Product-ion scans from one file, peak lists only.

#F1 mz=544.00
195.0000 [26] 194.0000 [190] 179.0000 [31] 164.0000 [76] 163.0000 [999]
135.0000 [210] 120.0000 [68] 119.0000 [67] 104.0000 [106] 103.0000 [165]
92.0000 [30] 77.0000 [106] 76.0000 [155] 75.0000 [93] 74.0000 [75]
66.0000 [36] 52.0000 [33] 50.0000 [117]

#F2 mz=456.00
186.0000 [999] 169.0000 [97] 158.0000 [363] 157.0000 [259] 135.0000 [160]
130.0000 [139] 129.0000 [393] 128.0000 [191] 127.0000 [89] 115.0000 [280]
105.0000 [390] 104.0000 [628] 85.0000 [141] 77.0000 [280] 76.0000 [664]
75.0000 [115] 51.0000 [309] 50.0000 [421]

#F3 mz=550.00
214.0000 [213] 198.0000 [93] 121.0000 [427] 120.0000 [441] 94.0000 [143]
93.0000 [274] 92.0000 [77] 91.0000 [335] 79.0000 [88] 78.0000 [90]
77.0000 [999] 66.0000 [97] 65.0000 [421] 63.0000 [92] 51.0000 [356]
50.0000 [93] 44.0000 [78] 43.0000 [111]

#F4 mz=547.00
108.0000 [661] 107.0000 [440] 103.0000 [159] 91.0000 [131] 79.0000 [999]
78.0000 [127] 77.0000 [662] 71.0000 [83] 65.0000 [92] 59.0000 [809]
55.0000 [200] 52.0000 [82] 51.0000 [421] 50.0000 [253] 45.0000 [246]
43.0000 [831] 42.0000 [187] 41.0000 [375]

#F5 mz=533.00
230.0000 [105] 162.0000 [76] 160.0000 [231] 147.0000 [102] 146.0000 [135]
145.0000 [412] 136.0000 [89] 135.0000 [999] 131.0000 [106] 121.0000 [85]
115.0000 [76] 107.0000 [514] 77.0000 [213] 76.0000 [108] 65.0000 [97]
55.0000 [72] 43.0000 [145] 41.0000 [293]

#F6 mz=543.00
219.0000 [291] 218.0000 [200] 217.0000 [999] 216.0000 [165] 182.0000 [291]
155.0000 [151] 130.0000 [199] 129.0000 [139] 128.0000 [128] 103.0000 [291]
102.0000 [225] 100.0000 [167] 77.0000 [274] 75.0000 [123] 71.0000 [125]
65.0000 [144] 63.0000 [177] 51.0000 [223]

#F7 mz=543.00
139.0000 [999] 109.0000 [470] 83.0000 [564] 81.0000 [723] 70.0000 [464]
69.0000 [186] 67.0000 [157] 65.0000 [631] 64.0000 [368] 63.0000 [643]
62.0000 [166] 56.0000 [159] 55.0000 [539] 53.0000 [429] 51.0000 [174]
43.0000 [460] 42.0000 [186] 41.0000 [323]

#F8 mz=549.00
145.0000 [105] 133.0000 [46] 119.0000 [238] 112.0000 [36] 105.0000 [109]
104.0000 [39] 92.0000 [59] 91.0000 [999] 82.0000 [99] 71.0000 [51]
70.0000 [50] 61.0000 [65] 57.0000 [243] 56.0000 [79] 55.0000 [193]
49.0000 [499] 43.0000 [118] 41.0000 [257]

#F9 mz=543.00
215.0000 [175] 129.0000 [166] 125.0000 [249] 117.0000 [421] 99.0000 [127]
97.0000 [162] 84.0000 [999] 83.0000 [309] 81.0000 [157] 79.0000 [201]
75.0000 [599] 73.0000 [381] 69.0000 [154] 68.0000 [243] 55.0000 [842]
53.0000 [141] 43.0000 [571] 41.0000 [400]

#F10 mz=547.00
134.0000 [386] 120.0000 [123] 119.0000 [999] 117.0000 [79] 115.0000 [81]
103.0000 [55] 98.0000 [72] 97.0000 [67] 78.0000 [66] 77.0000 [152]
70.0000 [78] 69.0000 [490] 58.0000 [63] 57.0000 [67] 53.0000 [59]
51.0000 [82] 43.0000 [228] 41.0000 [520]

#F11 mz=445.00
120.0000 [362] 119.0000 [261] 107.0000 [123] 106.0000 [159] 105.0000 [999]
97.0000 [246] 91.0000 [106] 80.0000 [166] 79.0000 [200] 77.0000 [195]
66.0000 [97] 57.0000 [328] 55.0000 [592] 54.0000 [413] 52.0000 [105]
51.0000 [164] 43.0000 [132] 41.0000 [175]

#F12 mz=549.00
162.0000 [376] 161.0000 [217] 132.0000 [101] 131.0000 [999] 104.0000 [99]
103.0000 [848] 102.0000 [202] 77.0000 [705] 76.0000 [131] 75.0000 [93]
74.0000 [101] 71.0000 [132] 63.0000 [100] 57.0000 [248] 51.0000 [569]
50.0000 [211] 43.0000 [221] 41.0000 [154]

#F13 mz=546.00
234.0000 [144] 233.0000 [999] 192.0000 [113] 159.0000 [117] 135.0000 [148]
131.0000 [113] 123.0000 [123] 117.0000 [158] 109.0000 [178] 97.0000 [183]
95.0000 [112] 83.0000 [250] 82.0000 [246] 67.0000 [269] 55.0000 [394]
43.0000 [440] 42.0000 [166] 41.0000 [495]

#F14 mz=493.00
207.0000 [255] 205.0000 [232] 204.0000 [120] 173.0000 [121] 172.0000 [999]
149.0000 [181] 131.0000 [212] 130.0000 [461] 117.0000 [265] 116.0000 [461]
85.0000 [217] 83.0000 [131] 71.0000 [241] 60.0000 [126] 57.0000 [733]
55.0000 [725] 43.0000 [538] 41.0000 [517]

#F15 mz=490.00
187.0000 [45] 154.0000 [36] 140.0000 [52] 131.0000 [49] 129.0000 [42]
128.0000 [30] 123.0000 [37] 112.0000 [51] 109.0000 [147] 98.0000 [391]
86.0000 [56] 85.0000 [999] 79.0000 [36] 57.0000 [58] 55.0000 [148]
43.0000 [82] 42.0000 [37] 41.0000 [111]

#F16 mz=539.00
151.0000 [37] 138.0000 [161] 124.0000 [129] 123.0000 [999] 121.0000 [56]
110.0000 [46] 109.0000 [626] 108.0000 [49] 107.0000 [55] 95.0000 [66]
93.0000 [31] 82.0000 [520] 81.0000 [91] 69.0000 [78] 67.0000 [87]
54.0000 [94] 53.0000 [49] 41.0000 [53]

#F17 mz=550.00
135.0000 [66] 134.0000 [763] 133.0000 [999] 126.0000 [71] 106.0000 [66]
105.0000 [729] 103.0000 [216] 97.0000 [177] 91.0000 [223] 79.0000 [309]
78.0000 [129] 77.0000 [465] 65.0000 [96] 63.0000 [185] 62.0000 [77]
52.0000 [80] 51.0000 [361] 50.0000 [187]

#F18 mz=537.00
106.0000 [901] 105.0000 [884] 86.0000 [376] 77.0000 [999] 74.0000 [196]
73.0000 [501] 71.0000 [123] 60.0000 [904] 58.0000 [110] 57.0000 [151]
55.0000 [190] 53.0000 [171] 52.0000 [180] 50.0000 [662] 49.0000 [522]
48.0000 [417] 43.0000 [236] 42.0000 [123]

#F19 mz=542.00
147.0000 [157] 135.0000 [133] 124.0000 [267] 109.0000 [183] 96.0000 [187]
95.0000 [396] 91.0000 [89] 83.0000 [99] 82.0000 [307] 81.0000 [102]
77.0000 [95] 73.0000 [999] 69.0000 [121] 67.0000 [218] 55.0000 [159]
45.0000 [83] 43.0000 [146] 41.0000 [288]

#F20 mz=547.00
401.0000 [40] 357.0000 [29] 356.0000 [46] 355.0000 [123] 327.0000 [20]
282.0000 [18] 281.0000 [63] 267.0000 [27] 222.0000 [19] 221.0000 [83]
207.0000 [19] 148.0000 [22] 147.0000 [135] 75.0000 [40] 74.0000 [81]
73.0000 [999] 59.0000 [41] 45.0000 [108]

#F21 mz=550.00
430.0000 [23] 429.0000 [50] 355.0000 [39] 341.0000 [39] 281.0000 [33]
267.0000 [19] 222.0000 [15] 221.0000 [73] 207.0000 [43] 148.0000 [21]
147.0000 [147] 75.0000 [38] 74.0000 [82] 73.0000 [999] 59.0000 [33]
57.0000 [21] 45.0000 [83] 43.0000 [22]

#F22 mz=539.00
429.0000 [21] 355.0000 [25] 341.0000 [33] 283.0000 [19] 282.0000 [28]
281.0000 [106] 222.0000 [16] 221.0000 [72] 207.0000 [49] 149.0000 [17]
148.0000 [29] 147.0000 [186] 133.0000 [16] 75.0000 [37] 74.0000 [83]
73.0000 [999] 59.0000 [31] 45.0000 [68]

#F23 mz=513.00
133.0000 [129] 105.0000 [90] 104.0000 [60] 99.0000 [55] 92.0000 [81]
91.0000 [999] 85.0000 [247] 84.0000 [121] 71.0000 [262] 70.0000 [54]
69.0000 [101] 65.0000 [50] 57.0000 [562] 56.0000 [167] 55.0000 [234]
43.0000 [854] 42.0000 [99] 41.0000 [589]

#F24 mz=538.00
152.0000 [100] 108.0000 [145] 95.0000 [107] 94.0000 [999] 91.0000 [106]
87.0000 [89] 79.0000 [85] 78.0000 [207] 77.0000 [327] 66.0000 [194]
65.0000 [199] 63.0000 [70] 59.0000 [135] 51.0000 [245] 50.0000 [108]
45.0000 [295] 43.0000 [147] 41.0000 [135]

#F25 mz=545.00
209.0000 [150] 208.0000 [207] 207.0000 [999] 193.0000 [78] 192.0000 [64]
191.0000 [137] 177.0000 [84] 133.0000 [181] 119.0000 [71] 115.0000 [94]
97.0000 [61] 96.0000 [196] 87.0000 [73] 84.0000 [76] 75.0000 [67]
73.0000 [72] 54.0000 [105] 45.0000 [96]

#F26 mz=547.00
189.0000 [32] 119.0000 [221] 117.0000 [39] 115.0000 [40] 105.0000 [100]
104.0000 [32] 97.0000 [46] 92.0000 [75] 91.0000 [999] 78.0000 [31]
77.0000 [53] 73.0000 [36] 65.0000 [33] 64.0000 [33] 55.0000 [81]
54.0000 [48] 43.0000 [96] 41.0000 [175]

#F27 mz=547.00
357.0000 [50] 270.0000 [27] 269.0000 [100] 253.0000 [92] 209.0000 [41]
208.0000 [61] 207.0000 [321] 193.0000 [34] 191.0000 [31] 137.0000 [44]
136.0000 [132] 135.0000 [999] 107.0000 [43] 73.0000 [569] 69.0000 [38]
59.0000 [46] 45.0000 [120] 43.0000 [81]

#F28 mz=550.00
430.0000 [27] 429.0000 [46] 356.0000 [34] 355.0000 [104] 341.0000 [36]
295.0000 [42] 282.0000 [43] 281.0000 [151] 267.0000 [32] 223.0000 [27]
222.0000 [48] 221.0000 [225] 208.0000 [25] 207.0000 [135] 148.0000 [63]
147.0000 [319] 74.0000 [73] 73.0000 [999]

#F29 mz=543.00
147.0000 [100] 111.0000 [44] 97.0000 [42] 85.0000 [66] 83.0000 [120]
81.0000 [38] 75.0000 [27] 74.0000 [90] 73.0000 [999] 70.0000 [146]
69.0000 [236] 68.0000 [42] 67.0000 [48] 57.0000 [229] 56.0000 [597]
55.0000 [336] 43.0000 [197] 41.0000 [410]

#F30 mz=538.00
260.0000 [15] 159.0000 [12] 141.0000 [13] 133.0000 [25] 120.0000 [10]
106.0000 [153] 105.0000 [999] 104.0000 [37] 103.0000 [22] 97.0000 [42]
95.0000 [13] 91.0000 [94] 79.0000 [56] 78.0000 [32] 77.0000 [20]
67.0000 [25] 51.0000 [16] 41.0000 [160]

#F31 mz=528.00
106.0000 [380] 105.0000 [139] 103.0000 [43] 98.0000 [35] 92.0000 [50]
91.0000 [999] 90.0000 [49] 86.0000 [47] 79.0000 [77] 77.0000 [139]
72.0000 [74] 65.0000 [34] 63.0000 [73] 62.0000 [26] 59.0000 [28]
51.0000 [98] 50.0000 [72] 43.0000 [781]

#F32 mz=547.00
429.0000 [67] 356.0000 [46] 355.0000 [120] 295.0000 [37] 281.0000 [201]
267.0000 [44] 222.0000 [50] 221.0000 [264] 208.0000 [41] 207.0000 [210]
193.0000 [39] 191.0000 [37] 149.0000 [48] 148.0000 [49] 147.0000 [380]
74.0000 [118] 73.0000 [999] 41.0000 [40]

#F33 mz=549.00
401.0000 [37] 356.0000 [58] 355.0000 [113] 281.0000 [63] 221.0000 [84]
147.0000 [154] 84.0000 [75] 82.0000 [33] 81.0000 [41] 74.0000 [42]
73.0000 [999] 70.0000 [53] 67.0000 [35] 57.0000 [84] 49.0000 [775]
44.0000 [181] 43.0000 [33] 41.0000 [110]

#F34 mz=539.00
209.0000 [121] 208.0000 [207] 207.0000 [999] 193.0000 [33] 191.0000 [136]
177.0000 [65] 133.0000 [150] 115.0000 [17] 103.0000 [25] 96.0000 [124]
82.0000 [25] 81.0000 [22] 80.0000 [36] 60.0000 [12] 54.0000 [23]
53.0000 [13] 45.0000 [17]

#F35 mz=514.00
208.0000 [199] 193.0000 [251] 178.0000 [184] 130.0000 [220] 129.0000 [148]
116.0000 [122] 115.0000 [999] 97.0000 [105] 95.0000 [96] 91.0000 [410]
89.0000 [132] 78.0000 [168] 77.0000 [270] 65.0000 [165] 63.0000 [93]
58.0000 [123] 51.0000 [282] 50.0000 [135]

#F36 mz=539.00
429.0000 [46] 357.0000 [26] 356.0000 [41] 355.0000 [118] 295.0000 [70]
282.0000 [35] 281.0000 [143] 267.0000 [29] 222.0000 [42] 221.0000 [250]
209.0000 [31] 207.0000 [173] 191.0000 [49] 148.0000 [57] 147.0000 [339]
74.0000 [97] 73.0000 [999] 45.0000 [46]

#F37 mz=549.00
281.0000 [96] 193.0000 [53] 133.0000 [97] 120.0000 [286] 106.0000 [48]
105.0000 [999] 103.0000 [302] 98.0000 [154] 91.0000 [50] 82.0000 [183]
79.0000 [84] 78.0000 [54] 77.0000 [74] 76.0000 [89] 67.0000 [496]
57.0000 [282] 54.0000 [75] 50.0000 [117]

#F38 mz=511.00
209.0000 [123] 208.0000 [211] 207.0000 [999] 193.0000 [37] 191.0000 [139]
177.0000 [56] 163.0000 [48] 147.0000 [41] 133.0000 [164] 119.0000 [63]
115.0000 [45] 103.0000 [68] 96.0000 [201] 89.0000 [44] 75.0000 [57]
73.0000 [35] 61.0000 [33] 45.0000 [53]

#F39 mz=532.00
115.0000 [63] 98.0000 [106] 97.0000 [69] 87.0000 [111] 86.0000 [112]
85.0000 [60] 74.0000 [160] 71.0000 [119] 70.0000 [182] 69.0000 [999]
60.0000 [101] 59.0000 [200] 57.0000 [397] 56.0000 [611] 55.0000 [165]
43.0000 [258] 42.0000 [221] 41.0000 [442]

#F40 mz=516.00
203.0000 [31] 133.0000 [41] 120.0000 [36] 119.0000 [279] 117.0000 [48]
115.0000 [46] 105.0000 [125] 104.0000 [52] 92.0000 [79] 91.0000 [999]
78.0000 [38] 77.0000 [43] 73.0000 [30] 65.0000 [48] 57.0000 [25]
55.0000 [33] 43.0000 [72] 41.0000 [207]

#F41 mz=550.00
136.0000 [41] 123.0000 [40] 121.0000 [67] 109.0000 [42] 107.0000 [55]
95.0000 [135] 93.0000 [96] 91.0000 [45] 82.0000 [51] 81.0000 [504]
79.0000 [70] 70.0000 [50] 69.0000 [999] 68.0000 [138] 67.0000 [167]
55.0000 [78] 53.0000 [87] 41.0000 [572]

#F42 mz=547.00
161.0000 [93] 123.0000 [249] 105.0000 [129] 93.0000 [82] 91.0000 [212]
81.0000 [999] 80.0000 [599] 79.0000 [501] 77.0000 [241] 71.0000 [68]
67.0000 [123] 65.0000 [99] 57.0000 [129] 55.0000 [127] 53.0000 [179]
51.0000 [96] 43.0000 [235] 41.0000 [442]

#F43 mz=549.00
429.0000 [43] 357.0000 [24] 356.0000 [33] 355.0000 [103] 341.0000 [42]
295.0000 [35] 282.0000 [37] 281.0000 [119] 267.0000 [31] 222.0000 [47]
221.0000 [193] 207.0000 [113] 149.0000 [34] 148.0000 [51] 147.0000 [287]
75.0000 [31] 74.0000 [85] 73.0000 [999]

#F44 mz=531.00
161.0000 [542] 133.0000 [179] 120.0000 [718] 119.0000 [366] 107.0000 [180]
105.0000 [891] 93.0000 [375] 92.0000 [220] 91.0000 [999] 81.0000 [362]
79.0000 [601] 77.0000 [561] 67.0000 [247] 65.0000 [259] 55.0000 [374]
53.0000 [250] 43.0000 [182] 41.0000 [745]

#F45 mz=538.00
209.0000 [119] 208.0000 [206] 207.0000 [999] 191.0000 [128] 177.0000 [50]
163.0000 [45] 133.0000 [143] 119.0000 [57] 115.0000 [39] 103.0000 [68]
96.0000 [204] 89.0000 [35] 75.0000 [51] 57.0000 [67] 56.0000 [55]
45.0000 [42] 44.0000 [102] 41.0000 [35]

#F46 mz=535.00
87.0000 [21] 83.0000 [29] 82.0000 [386] 81.0000 [30] 70.0000 [55]
69.0000 [999] 68.0000 [60] 67.0000 [698] 66.0000 [19] 57.0000 [31]
55.0000 [103] 54.0000 [64] 53.0000 [60] 51.0000 [24] 45.0000 [33]
42.0000 [43] 41.0000 [566] 40.0000 [55]

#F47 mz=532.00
123.0000 [648] 113.0000 [161] 112.0000 [630] 111.0000 [182] 97.0000 [247]
95.0000 [141] 91.0000 [397] 81.0000 [327] 79.0000 [999] 77.0000 [367]
69.0000 [216] 67.0000 [237] 65.0000 [157] 55.0000 [224] 53.0000 [210]
45.0000 [225] 43.0000 [298] 41.0000 [576]

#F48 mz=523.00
267.0000 [46] 89.0000 [43] 73.0000 [65] 72.0000 [36] 71.0000 [999]
70.0000 [36] 69.0000 [225] 68.0000 [217] 67.0000 [180] 60.0000 [32]
58.0000 [46] 55.0000 [65] 54.0000 [35] 53.0000 [88] 43.0000 [496]
42.0000 [127] 41.0000 [707] 40.0000 [30]

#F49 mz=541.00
212.0000 [424] 197.0000 [999] 169.0000 [211] 165.0000 [268] 155.0000 [799]
153.0000 [563] 152.0000 [358] 141.0000 [389] 129.0000 [225] 128.0000 [261]
121.0000 [271] 115.0000 [257] 106.0000 [180] 105.0000 [463] 95.0000 [185]
91.0000 [187] 83.0000 [205] 77.0000 [245]

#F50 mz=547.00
150.0000 [133] 135.0000 [532] 115.0000 [209] 107.0000 [999] 101.0000 [139]
91.0000 [221] 83.0000 [98] 79.0000 [112] 77.0000 [160] 73.0000 [425]
69.0000 [427] 65.0000 [145] 57.0000 [238] 55.0000 [157] 53.0000 [169]
51.0000 [99] 45.0000 [233] 41.0000 [454]

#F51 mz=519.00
125.0000 [160] 97.0000 [80] 83.0000 [999] 82.0000 [69] 81.0000 [151]
70.0000 [409] 69.0000 [189] 68.0000 [133] 67.0000 [142] 59.0000 [122]
57.0000 [258] 56.0000 [233] 55.0000 [276] 54.0000 [119] 53.0000 [132]
43.0000 [261] 42.0000 [327] 41.0000 [669]

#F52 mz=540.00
85.0000 [102] 81.0000 [103] 80.0000 [999] 79.0000 [778] 77.0000 [69]
67.0000 [41] 66.0000 [40] 65.0000 [50] 58.0000 [23] 57.0000 [633]
56.0000 [38] 55.0000 [42] 53.0000 [136] 52.0000 [54] 51.0000 [61]
50.0000 [32] 41.0000 [523] 40.0000 [43]

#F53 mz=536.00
134.0000 [350] 119.0000 [999] 117.0000 [155] 105.0000 [706] 103.0000 [161]
92.0000 [256] 91.0000 [941] 79.0000 [202] 77.0000 [338] 65.0000 [255]
63.0000 [165] 58.0000 [215] 57.0000 [397] 55.0000 [251] 51.0000 [248]
43.0000 [422] 42.0000 [223] 41.0000 [610]

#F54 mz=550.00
134.0000 [214] 120.0000 [170] 119.0000 [999] 115.0000 [110] 105.0000 [264]
97.0000 [342] 91.0000 [377] 87.0000 [90] 84.0000 [842] 83.0000 [292]
77.0000 [435] 69.0000 [208] 65.0000 [89] 57.0000 [294] 56.0000 [281]
55.0000 [330] 51.0000 [137] 41.0000 [342]

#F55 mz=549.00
207.0000 [364] 193.0000 [120] 147.0000 [359] 129.0000 [999] 112.0000 [259]
111.0000 [325] 83.0000 [310] 71.0000 [349] 70.0000 [417] 69.0000 [107]
57.0000 [379] 56.0000 [143] 55.0000 [532] 51.0000 [596] 45.0000 [118]
43.0000 [331] 41.0000 [498] 40.0000 [112]

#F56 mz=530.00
148.0000 [200] 111.0000 [72] 109.0000 [128] 107.0000 [151] 106.0000 [920]
105.0000 [999] 103.0000 [119] 92.0000 [87] 91.0000 [228] 85.0000 [68]
84.0000 [337] 77.0000 [105] 71.0000 [272] 57.0000 [286] 51.0000 [92]
43.0000 [360] 42.0000 [453] 41.0000 [126]

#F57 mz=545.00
204.0000 [214] 189.0000 [856] 161.0000 [639] 133.0000 [283] 129.0000 [200]
128.0000 [205] 119.0000 [441] 117.0000 [180] 115.0000 [249] 105.0000 [887]
91.0000 [999] 82.0000 [216] 77.0000 [315] 72.0000 [181] 65.0000 [249]
51.0000 [144] 50.0000 [176] 43.0000 [335]

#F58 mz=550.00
429.0000 [65] 356.0000 [61] 355.0000 [121] 341.0000 [53] 295.0000 [85]
282.0000 [52] 281.0000 [198] 223.0000 [42] 222.0000 [67] 221.0000 [307]
208.0000 [49] 207.0000 [174] 193.0000 [46] 147.0000 [376] 143.0000 [45]
133.0000 [42] 74.0000 [77] 73.0000 [999]

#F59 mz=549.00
132.0000 [270] 131.0000 [171] 118.0000 [109] 117.0000 [999] 116.0000 [114]
115.0000 [373] 91.0000 [157] 85.0000 [205] 84.0000 [149] 75.0000 [107]
71.0000 [272] 63.0000 [106] 57.0000 [977] 56.0000 [124] 51.0000 [153]
50.0000 [108] 43.0000 [956] 41.0000 [401]

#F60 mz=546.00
160.0000 [53] 145.0000 [57] 115.0000 [78] 107.0000 [58] 106.0000 [179]
105.0000 [999] 104.0000 [82] 91.0000 [302] 85.0000 [58] 83.0000 [75]
79.0000 [116] 78.0000 [62] 77.0000 [81] 71.0000 [61] 67.0000 [65]
56.0000 [57] 43.0000 [171] 41.0000 [255]

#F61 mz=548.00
161.0000 [432] 120.0000 [178] 119.0000 [788] 105.0000 [999] 93.0000 [513]
92.0000 [319] 91.0000 [684] 81.0000 [266] 79.0000 [290] 77.0000 [378]
65.0000 [204] 57.0000 [344] 56.0000 [140] 55.0000 [169] 53.0000 [169]
43.0000 [754] 42.0000 [150] 41.0000 [500]

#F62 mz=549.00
210.0000 [228] 182.0000 [131] 181.0000 [999] 179.0000 [150] 178.0000 [128]
167.0000 [111] 166.0000 [329] 165.0000 [370] 152.0000 [189] 115.0000 [113]
111.0000 [148] 81.0000 [135] 77.0000 [194] 57.0000 [151] 55.0000 [220]
51.0000 [165] 43.0000 [100] 41.0000 [144]

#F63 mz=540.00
224.0000 [272] 210.0000 [167] 209.0000 [999] 181.0000 [386] 179.0000 [175]
178.0000 [219] 167.0000 [479] 166.0000 [183] 165.0000 [455] 152.0000 [151]
115.0000 [159] 105.0000 [389] 103.0000 [259] 91.0000 [158] 79.0000 [268]
78.0000 [198] 77.0000 [395] 67.0000 [268]

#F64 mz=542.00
138.0000 [81] 95.0000 [42] 85.0000 [54] 84.0000 [86] 83.0000 [38]
82.0000 [134] 81.0000 [999] 71.0000 [80] 70.0000 [50] 69.0000 [89]
57.0000 [243] 56.0000 [85] 55.0000 [88] 53.0000 [264] 51.0000 [39]
43.0000 [210] 42.0000 [40] 41.0000 [205]

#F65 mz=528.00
168.0000 [14] 152.0000 [21] 151.0000 [449] 135.0000 [185] 134.0000 [72]
133.0000 [999] 121.0000 [34] 119.0000 [34] 104.0000 [35] 103.0000 [11]
96.0000 [54] 77.0000 [64] 70.0000 [59] 68.0000 [52] 57.0000 [303]
45.0000 [238]

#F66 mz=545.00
242.0000 [253] 159.0000 [570] 131.0000 [162] 130.0000 [180] 129.0000 [349]
128.0000 [321] 118.0000 [163] 117.0000 [999] 115.0000 [391] 105.0000 [167]
104.0000 [218] 92.0000 [275] 91.0000 [816] 83.0000 [378] 81.0000 [245]
67.0000 [170] 55.0000 [739] 41.0000 [739]

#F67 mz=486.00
170.0000 [694] 155.0000 [999] 153.0000 [255] 152.0000 [208] 128.0000 [296]
115.0000 [263] 111.0000 [255] 109.0000 [250] 95.0000 [325] 83.0000 [261]
81.0000 [464] 79.0000 [210] 69.0000 [619] 67.0000 [457] 65.0000 [239]
55.0000 [719] 43.0000 [497] 41.0000 [949]

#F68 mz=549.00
170.0000 [804] 155.0000 [968] 153.0000 [259] 134.0000 [261] 133.0000 [492]
128.0000 [264] 97.0000 [317] 95.0000 [257] 92.0000 [975] 91.0000 [999]
81.0000 [355] 77.0000 [251] 71.0000 [559] 69.0000 [401] 57.0000 [331]
55.0000 [330] 43.0000 [547] 41.0000 [780]

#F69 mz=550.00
191.0000 [119] 190.0000 [999] 189.0000 [351] 175.0000 [382] 161.0000 [216]
160.0000 [128] 147.0000 [125] 131.0000 [560] 103.0000 [249] 91.0000 [168]
90.0000 [158] 89.0000 [205] 77.0000 [298] 65.0000 [135] 63.0000 [206]
51.0000 [188] 43.0000 [211] 41.0000 [231]

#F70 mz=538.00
202.0000 [304] 190.0000 [237] 189.0000 [685] 187.0000 [474] 159.0000 [520]
131.0000 [999] 115.0000 [229] 103.0000 [330] 102.0000 [156] 91.0000 [168]
90.0000 [169] 89.0000 [277] 77.0000 [518] 65.0000 [164] 63.0000 [355]
51.0000 [318] 43.0000 [400] 41.0000 [351]

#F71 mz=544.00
220.0000 [130] 219.0000 [999] 161.0000 [432] 95.0000 [140] 93.0000 [113]
91.0000 [121] 81.0000 [195] 79.0000 [238] 77.0000 [158] 73.0000 [134]
69.0000 [115] 67.0000 [399] 63.0000 [108] 55.0000 [291] 54.0000 [138]
53.0000 [120] 43.0000 [135] 41.0000 [298]

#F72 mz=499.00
134.0000 [285] 119.0000 [408] 117.0000 [118] 109.0000 [203] 105.0000 [190]
93.0000 [216] 92.0000 [252] 91.0000 [999] 79.0000 [414] 78.0000 [127]
77.0000 [446] 67.0000 [159] 65.0000 [255] 63.0000 [111] 53.0000 [172]
51.0000 [235] 43.0000 [429] 41.0000 [453]

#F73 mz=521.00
200.0000 [115] 158.0000 [122] 157.0000 [999] 156.0000 [63] 155.0000 [56]
153.0000 [59] 143.0000 [94] 142.0000 [672] 141.0000 [388] 139.0000 [43]
129.0000 [133] 128.0000 [123] 127.0000 [46] 115.0000 [250] 77.0000 [94]
70.0000 [87] 55.0000 [51] 51.0000 [52]

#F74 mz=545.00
220.0000 [259] 219.0000 [999] 161.0000 [407] 133.0000 [116] 119.0000 [111]
118.0000 [123] 117.0000 [272] 105.0000 [176] 91.0000 [175] 79.0000 [170]
77.0000 [152] 69.0000 [164] 67.0000 [216] 63.0000 [133] 55.0000 [238]
44.0000 [133] 43.0000 [339] 41.0000 [244]
